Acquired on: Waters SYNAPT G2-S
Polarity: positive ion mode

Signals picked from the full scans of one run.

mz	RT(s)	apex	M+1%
656.792	614	3.2e2	-
269.209	614	3.0e2	-
190.098	614	3.0e2	-
232.811	614	2.9e2	-
495.341	619	3.0e3	-
405.173	619	1.1e3	-
284.294	619	9.1e2	-
137.072	619	5.4e2	-
398.241	619	3.7e2	-
315.178	623	1.1e3	-
498.900	623	6.2e2	-
329.157	623	3.3e2	-
338.108	623	2.6e2	-
349.270	627	1.1e3	-
566.887	627	7.9e2	-
289.126	627	7.1e2	-
702.861	627	5.3e2	-
634.875	627	5.1e2	-
274.172	627	4.8e2	-
489.193	627	4.8e2	-
373.219	627	4.0e2	-
144.928	627	3.1e2	-
195.125	627	2.4e2	-
666.822	631	5.5e2	-
191.129	631	3.3e2	-
240.004	631	3.0e2	-
166.133	631	2.8e2	-
556.858	631	2.6e2	-
524.859	634	1.3e3	-
705.506	634	9.6e2	-
193.132	634	6.2e2	-
150.977	634	5.5e2	-
478.832	634	4.0e2	-
845.696	634	3.9e2	-
241.107	634	3.7e2	-
391.155	634	3.1e2	-
284.824	639	4.1e2	-
838.834	639	3.6e2	-
792.767	639	3.6e2	-
441.354	643	2.4e3	-
152.119	643	7.3e2	-
167.080	643	4.9e2	-
557.093	643	3.3e2	-
191.029	643	3.1e2	-
199.095	643	3.0e2	-
126.078	643	2.9e2	-
261.146	643	2.9e2	-
577.243	643	2.6e2	-
182.191	643	2.6e2	-
252.122	643	2.1e2	-
553.380	647	2.7e3	-
139.098	647	6.5e2	-
255.121	647	6.0e2	-
229.105	647	5.2e2	-
201.111	647	5.2e2	-
141.066	647	3.6e2	-
204.125	647	3.4e2	-
488.870	647	2.9e2	-
719.520	651	7.8e2	-
663.463	651	3.5e2	-
269.137	651	2.8e2	-
231.251	651	2.5e2	-
215.089	656	8.4e2	-
332.327	656	5.3e2	-
402.357	656	5.2e2	-
780.146	656	4.8e2	-
362.150	656	4.0e2	-
151.087	656	3.9e2	-
147.092	656	3.7e2	-
359.203	656	3.2e2	-
194.130	656	2.8e2	-
803.647	656	2.1e2	-
844.782	659	4.4e2	-
270.978	659	4.2e2	-
164.144	659	4.0e2	-
118.066	659	3.5e2	-
454.831	659	3.0e2	-
125.083	662	2.6e3	-
537.356	662	1.1e3	-
230.144	662	1.0e3	-
218.108	662	9.4e2	-
718.836	662	6.8e2	-
227.126	662	4.4e2	-
343.172	662	4.1e2	-
817.669	662	3.8e2	-
546.824	662	3.4e2	-
174.103	662	3.0e2	-
448.886	662	2.3e2	-
782.730	662	2.2e2	-
143.960	662	2.0e2	-
582.400	667	1.7e3	100
199.181	667	1.2e3	-
779.150	667	9.9e2	41
759.222	667	6.0e2	66
682.795	667	5.7e2	-
691.493	667	5.1e2	-
758.228	667	4.9e2	-
155.155	667	3.2e2	-
273.132	667	3.1e2	-
336.128	667	3.0e2	-
